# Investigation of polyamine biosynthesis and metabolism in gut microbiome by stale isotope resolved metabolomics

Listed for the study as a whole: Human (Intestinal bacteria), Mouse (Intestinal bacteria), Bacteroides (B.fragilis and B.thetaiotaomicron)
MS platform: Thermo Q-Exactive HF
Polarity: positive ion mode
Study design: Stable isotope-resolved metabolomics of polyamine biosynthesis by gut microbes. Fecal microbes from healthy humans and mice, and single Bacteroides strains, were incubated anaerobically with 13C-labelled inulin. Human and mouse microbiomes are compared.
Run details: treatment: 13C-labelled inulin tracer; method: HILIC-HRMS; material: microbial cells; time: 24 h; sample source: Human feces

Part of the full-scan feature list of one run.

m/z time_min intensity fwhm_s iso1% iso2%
195.1161 4.77 2.4e5 14 - -
134.0632 4.77 2.2e5 3 - -
259.0922 4.77 2.2e5 8 - -
70.0659 4.77 2.1e5 2 - -
80.0502 4.77 1.4e6 2 - -
404.1913 4.77 3.2e5 10 - -
318.1656 4.77 2.3e5 24 - -
166.0937 4.80 6.7e5 5 - -
205.0900 4.80 4.3e5 5 - -
152.0737 4.80 1.1e6 2 - -
186.0760 4.80 4.8e5 9 - -
189.1144 4.80 3.7e5 29 - -
132.0565 4.80 2.9e5 4 - -
239.1135 4.81 4.6e5 14 - -
441.2340 4.81 3.3e5 16 - -
166.0956 4.81 2.5e5 4 - -
74.0971 4.82 1.5e6 18 4 -
79.0218 4.82 4.3e5 3 - -
84.0813 4.82 4.1e5 6 - -
228.1170 4.83 2.2e5 13 - -
227.1136 4.84 2.7e6 22 - -
133.1052 4.84 2.7e6 2 - -
221.1130 4.84 2.4e6 17 9 -
152.0737 4.84 1.4e6 3 - -
150.0671 4.84 1.2e6 22 - -
267.1084 4.84 1.0e6 8 - -
141.0657 4.84 1.0e6 16 - -
191.0936 4.84 9.0e5 17 - -
189.0868 4.84 8.4e5 19 - -
354.1147 4.84 5.5e5 14 - -
203.1025 4.84 3.9e5 20 - -
244.2632 4.84 3.1e5 17 - -
143.0702 4.84 2.9e5 8 - -
201.0868 4.84 2.9e5 8 - -
70.0658 4.84 2.8e5 5 - -
132.0966 4.84 2.7e5 6 - -
239.1386 4.84 2.6e5 22 - -
184.1179 4.84 2.6e5 10 - -
190.1072 4.84 2.1e5 14 - -
237.0863 4.84 2.1e5 6 - -
169.0607 4.84 2.0e5 11 - -
85.0514 4.88 7.1e5 8 - -
152.0737 4.90 1.0e6 3 - -
113.0348 4.90 2.3e5 10 - -
149.0596 4.90 2.3e5 2 - -
152.0738 4.93 9.6e5 2 - -
150.0671 4.95 1.1e6 3 - -
70.0659 4.95 5.1e5 4 - -
393.2495 4.96 3.6e5 12 - -
100.0219 4.96 2.6e5 6 - -
177.1022 4.96 2.5e5 7 - -
70.0659 4.98 6.1e5 2 - -
387.2710 4.99 1.9e6 12 21 10
455.2132 4.99 1.1e6 22 23 -
391.2369 4.99 5.4e5 12 24 -
279.1337 4.99 4.2e5 7 17 -
430.3021 4.99 3.4e5 14 26 -
476.2337 4.99 3.0e5 26 - -
586.3076 4.99 2.5e5 13 31 -
150.0671 4.99 1.3e6 2 - -
148.0426 5.00 1.6e6 7 - -
258.1082 5.00 1.2e6 18 - -
190.0466 5.00 9.6e5 17 - -
128.0706 5.00 9.5e5 11 - -
217.0818 5.00 8.6e5 14 - -
119.0897 5.00 7.7e5 11 - -
151.0704 5.00 6.3e5 15 - -
187.0365 5.00 4.3e5 18 - -
269.1130 5.00 4.1e5 20 20 -
113.0001 5.00 3.6e5 17 - -
162.1123 5.00 3.6e5 13 - -
191.0483 5.00 3.5e5 17 - -
289.1503 5.00 3.5e5 21 - -
177.0327 5.00 3.5e5 18 - -
175.0865 5.00 3.2e5 15 - -
226.1184 5.00 2.5e5 22 - -
192.0776 5.00 2.3e5 18 - -
132.0114 5.00 2.2e5 10 - -
257.1241 5.00 4.0e5 20 - -
419.2431 5.00 3.2e5 13 26 -
70.0659 5.02 7.5e5 3 - -
278.1345 5.02 3.1e5 26 - -
132.0965 5.03 6.6e5 4 - -
80.0501 5.04 2.5e6 8 - -
251.1248 5.04 3.4e5 5 - -
363.2783 5.04 2.6e5 10 - -
150.0671 5.05 1.2e6 5 - -
72.0815 5.05 1.0e6 3 - -
148.0967 5.05 9.7e5 11 - -
138.0428 5.08 4.8e5 10 - -
145.1223 5.08 4.1e5 4 - -
99.0808 5.08 3.0e5 6 - -
145.1416 5.08 2.3e5 8 - -
87.0446 5.08 2.2e5 6 - -
161.0378 5.08 2.2e5 18 - -
159.0276 5.08 2.1e5 11 - -
144.1382 5.11 2.5e6 10 - -
72.0815 5.11 1.5e6 2 - -
133.0858 5.11 1.5e6 5 - -
60.0452 5.11 8.3e5 24 - -
104.0709 5.11 5.1e5 2 - -
132.1115 5.11 4.0e5 2 - -
137.0413 5.11 2.4e5 5 - -
269.1434 5.13 4.8e5 11 - -
590.3014 5.13 2.2e5 8 - -
132.0965 5.14 1.6e6 4 - -
70.0658 5.14 2.8e5 2 - -
74.0607 5.15 1.7e6 2 - -
80.0502 5.16 1.3e6 3 - -
132.0966 5.16 1.9e6 3 - -
74.0607 5.18 2.0e6 2 - -
70.0658 5.18 2.4e5 2 - -
132.1411 5.19 1.0e6 2 - -
381.1876 5.19 3.0e5 13 - -
318.1307 5.19 2.6e5 9 - -
389.2026 5.20 4.6e5 13 - -
132.0926 5.20 4.6e5 7 - -
70.0658 5.20 3.2e5 2 - -
171.1490 5.20 2.4e6 20 - -
139.0977 5.20 2.4e6 3 - -
198.0252 5.20 1.7e6 11 - -
139.0500 5.20 1.5e6 25 - -
230.1132 5.20 1.1e6 5 - -
146.0809 5.20 6.5e5 9 - -
190.0819 5.20 4.6e5 4 - -
138.1217 5.20 4.5e5 4 - -
159.1127 5.20 4.4e5 3 - -
494.2970 5.20 4.1e5 7 28 -
184.0714 5.20 3.3e5 5 - -
392.2868 5.20 2.9e5 4 19 -
135.1014 5.20 2.7e5 4 - -
206.0666 5.20 2.2e5 3 - -
261.1441 5.21 2.4e6 27 11 -
395.1669 5.21 7.0e5 21 - -
321.1408 5.21 5.6e5 10 - -
217.0969 5.21 5.2e5 10 - -
484.3236 5.21 4.9e5 8 - -
405.2272 5.21 3.8e5 18 - -
194.0843 5.21 3.7e5 4 - -
226.0198 5.21 3.5e5 5 - -
251.6705 5.21 3.0e5 3 - -
247.1284 5.21 2.3e5 3 - -
117.0911 5.21 2.2e5 3 - -
451.2658 5.22 4.6e5 10 - -
150.0670 5.23 2.6e6 4 - -
177.0868 5.23 2.6e6 4 - -
152.0737 5.23 2.4e6 17 - -
136.0214 5.23 2.4e6 20 - -
119.0897 5.23 2.1e6 5 8 -
194.0480 5.23 1.3e6 30 - -
130.0862 5.23 1.3e6 4 - -
144.1016 5.23 1.3e6 4 - -
239.1023 5.23 1.3e6 11 - -
72.0815 5.23 1.1e6 6 - -
157.0607 5.23 1.0e6 11 - -
164.0565 5.23 8.4e5 4 - -
348.1760 5.23 7.2e5 8 - -
209.0918 5.23 6.5e5 7 - -
149.9772 5.23 6.4e5 1 - -
222.0950 5.23 6.2e5 5 - -
195.0876 5.23 6.2e5 10 - -
262.1942 5.23 4.9e5 3 - -
70.0658 5.23 4.5e5 4 - -
116.0165 5.23 4.3e5 2 - -
344.1810 5.23 4.3e5 4 - -
150.0265 5.23 4.2e5 5 - -
89.0714 5.23 4.2e5 2 - -
219.0431 5.23 4.1e5 4 - -
166.0894 5.23 4.0e5 10 - -
127.1119 5.23 3.8e5 5 - -
144.0652 5.23 3.7e5 2 - -
199.1802 5.23 3.6e5 5 - -
296.1239 5.23 3.4e5 20 - -
308.2426 5.23 3.2e5 2 - -
134.0632 5.23 3.0e5 8 - -
255.1336 5.23 3.0e5 14 - -
239.1385 5.23 2.8e5 5 - -
291.2162 5.23 2.8e5 7 - -
113.0000 5.23 2.4e5 1 - -
275.1343 5.23 2.4e5 4 - -
75.0316 5.23 2.4e5 1 - -
128.1072 5.23 2.3e5 7 - -
370.2331 5.23 2.3e5 4 - -
192.0323 5.23 2.2e5 1 - -
172.1523 5.23 2.2e5 3 - -
140.1009 5.23 2.1e5 5 - -
137.1321 5.23 2.1e5 8 - -
111.0442 5.23 2.1e5 2 - -
142.0862 5.23 2.1e5 2 - -
362.1914 5.23 2.0e5 1 - -
178.0354 5.23 2.0e5 2 - -
133.1075 5.26 9.3e5 6 - -
72.0814 5.26 5.0e5 2 - -
132.1136 5.26 4.0e5 2 - -
262.1474 5.26 3.7e5 3 - -
86.1001 5.26 3.3e5 3 - -
137.1184 5.26 2.3e5 4 - -
227.1023 5.26 2.2e5 9 - -
228.0974 5.27 2.3e5 10 - -
132.0636 5.28 5.3e5 3 - -
